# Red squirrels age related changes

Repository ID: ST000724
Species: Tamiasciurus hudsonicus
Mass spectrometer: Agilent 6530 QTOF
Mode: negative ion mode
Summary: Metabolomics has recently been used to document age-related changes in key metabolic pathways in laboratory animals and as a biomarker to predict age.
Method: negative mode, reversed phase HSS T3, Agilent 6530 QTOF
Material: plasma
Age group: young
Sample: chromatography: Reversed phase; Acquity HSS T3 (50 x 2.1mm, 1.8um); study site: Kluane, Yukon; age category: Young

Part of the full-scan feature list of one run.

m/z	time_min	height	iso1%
174.956	0.50	7.6e4	4
158.978	0.50	2.6e4	16
288.936	0.50	2.1e4	22
164.927	0.50	9.7e3	-
434.871	0.50	8.5e3	-
418.894	0.50	8.2e3	25
278.908	0.50	6.1e3	15
272.959	0.50	4.3e3	-
304.914	0.51	2.9e4	7
294.885	0.51	5.4e3	-
170.833	0.51	3.9e3	-
372.901	0.52	5.7e3	-
242.943	0.53	1.9e4	5
310.930	0.53	1.4e4	-
378.918	0.53	1.3e4	-
226.966	0.53	9.3e3	12
102.956	0.53	4.8e3	-
294.952	0.53	4.7e3	-
582.880	0.53	9.9e3	-
446.906	0.53	9.3e3	-
650.868	0.53	7.4e3	-
362.940	0.53	7.2e3	-
306.919	0.53	6.8e3	-
718.855	0.53	6.5e3	34
578.869	0.53	6.2e3	-
510.882	0.53	5.9e3	-
442.893	0.53	5.5e3	-
786.842	0.53	5.2e3	-
854.829	0.53	3.8e3	-
792.861	0.56	7.6e4	14
860.849	0.56	5.8e4	16
928.836	0.56	4.0e4	18
996.823	0.56	3.1e4	20
758.866	0.56	2.7e4	13
894.842	0.56	2.3e4	18
962.829	0.56	1.9e4	22
690.879	0.56	1.4e4	11
895.343	0.56	8.4e3	13
861.350	0.56	7.8e3	118
827.356	0.56	7.5e3	58
698.869	0.56	7.1e3	-
929.336	0.56	7.0e3	102
759.369	0.56	6.9e3	50
997.323	0.56	6.9e3	91
963.331	0.56	6.6e3	64
767.353	0.56	3.9e3	80
112.986	0.57	3.1e5	3
248.960	0.57	2.1e5	5
316.948	0.57	2.1e5	6
452.924	0.57	1.7e5	7
520.911	0.57	1.6e5	9
384.936	0.57	1.6e5	7
588.899	0.57	1.6e5	10
656.886	0.57	1.0e5	11
724.874	0.57	9.3e4	12
180.972	0.57	7.4e4	4
604.872	0.57	3.1e4	11
536.884	0.57	2.6e4	11
826.854	0.57	2.6e4	17
672.860	0.57	2.5e4	12
740.847	0.57	2.4e4	15
468.897	0.57	2.1e4	9
808.835	0.57	2.1e4	18
800.847	0.57	1.7e4	21
876.823	0.57	1.6e4	21
902.829	0.57	1.6e4	23
834.842	0.57	1.6e4	23
766.855	0.57	1.5e4	21
936.823	0.57	1.5e4	23
868.836	0.57	1.5e4	29
970.817	0.57	1.4e4	27
400.909	0.57	1.3e4	7
944.811	0.57	1.3e4	23
332.921	0.57	1.1e4	9
732.860	0.57	1.0e4	22
793.361	0.57	8.4e3	128
725.375	0.57	6.2e3	16
264.934	0.57	6.0e3	-
910.818	0.57	5.4e3	-
903.331	0.57	5.2e3	71
842.830	0.57	5.1e3	33
869.336	0.57	5.1e3	85
971.318	0.57	4.9e3	79
937.324	0.57	4.7e3	72
835.343	0.57	4.5e3	83
801.349	0.57	4.4e3	78
774.841	0.57	4.3e3	26
374.906	0.59	9.2e3	-
578.869	0.59	8.5e3	-
442.894	0.59	8.3e3	-
510.882	0.59	8.3e3	-
179.056	0.60	2.3e4	-
203.019	0.60	1.8e4	-
102.956	0.60	1.3e4	-
225.061	0.60	1.1e4	-
145.061	0.61	9.1e4	-
92.928	0.61	3.0e4	-
94.925	0.61	2.0e4	-
150.886	0.61	1.9e4	-
152.883	0.61	1.8e4	-
124.007	0.61	1.2e4	-
210.841	0.61	1.2e4	-
208.844	0.61	9.6e3	-
212.840	0.61	5.8e3	-
325.124	0.62	2.2e4	11
191.020	0.62	1.5e4	-
160.841	0.62	1.2e4	5
118.050	0.62	6.9e3	-
129.019	0.62	4.9e3	-
174.088	0.63	9.0e3	8
210.064	0.63	4.0e3	-
215.033	0.63	1.1e6	7
367.107	0.63	2.1e5	15
366.109	0.63	4.8e4	-
260.982	0.63	2.0e4	-
369.119	0.63	2.0e4	12
258.983	0.63	1.8e4	-
219.043	0.63	1.2e4	-
955.973	0.63	1.2e4	21
152.048	0.63	1.1e4	-
80.917	0.63	4.6e3	-
78.919	0.63	4.6e3	-
241.029	0.63	4.2e3	-
195.050	0.64	4.5e3	-
61.989	0.65	3.4e4	-
242.052	0.65	2.4e4	-
157.036	0.65	1.9e4	6
323.079	0.65	1.5e4	14
154.925	0.65	4.2e3	-
135.029	0.66	1.3e4	5
185.021	0.66	1.3e4	-
337.094	0.66	8.6e3	-
130.061	0.66	8.1e3	-
96.969	0.66	5.5e3	-
293.068	0.66	3.9e3	-
154.927	0.66	3.8e3	-
197.807	0.67	7.7e4	2
195.810	0.67	6.2e4	2
201.801	0.67	8.0e3	-
132.946	0.67	5.5e3	-
425.080	0.67	4.9e3	-
256.058	0.67	4.7e3	-
377.086	0.68	3.6e4	16
199.037	0.68	1.9e4	8
133.013	0.68	1.1e4	-
317.054	0.68	9.7e3	14
226.995	0.68	4.5e3	-
435.044	0.68	4.1e3	-
611.144	0.68	3.9e3	33
373.081	0.68	6.8e3	-
209.066	0.68	4.5e3	-
146.080	0.69	3.8e3	-
152.985	0.73	2.1e4	5
257.818	0.80	5.3e3	-
205.839	0.80	4.5e3	-
255.822	0.82	5.7e3	-
207.836	0.83	4.2e3	-
213.889	0.88	3.8e3	-
157.011	0.88	1.0e4	-
231.968	0.93	4.7e3	-
146.983	0.97	1.1e4	-
125.001	0.97	7.5e3	5
313.052	0.97	6.3e3	13
148.980	0.97	4.1e3	-
179.055	0.98	1.9e4	-
187.041	0.98	7.8e3	10
151.024	0.98	5.0e3	-
89.025	0.98	2.3e5	4
201.038	0.98	6.2e4	7
307.035	0.99	7.6e3	14
203.017	0.99	4.8e3	9
191.019	1.06	1.3e4	10
135.031	1.10	1.1e4	-
128.035	1.21	1.4e4	8
151.026	1.29	5.1e3	11
117.019	1.34	1.3e4	-
180.066	1.34	1.1e4	14
255.822	1.34	4.9e3	-
209.012	1.36	9.9e3	10
257.819	1.36	4.3e3	-
162.839	1.38	9.0e3	5
279.039	1.39	4.6e3	-
243.062	1.39	3.9e3	-
171.027	1.54	4.0e3	-
130.086	1.55	6.2e3	11
130.080	1.63	6.8e3	-
197.047	1.70	4.4e3	-
129.061	1.72	1.2e5	6
128.054	1.72	4.6e3	-
267.074	1.88	3.9e4	13
303.050	1.88	6.5e3	13
335.061	1.88	4.4e3	15
164.071	2.57	1.1e4	12
237.066	2.59	7.1e3	13
221.071	2.68	4.7e3	17
188.986	2.70	5.8e3	10
117.055	3.61	8.6e3	9
145.050	3.66	1.4e4	9
301.064	3.68	4.4e3	27
205.077	3.69	1.8e5	13
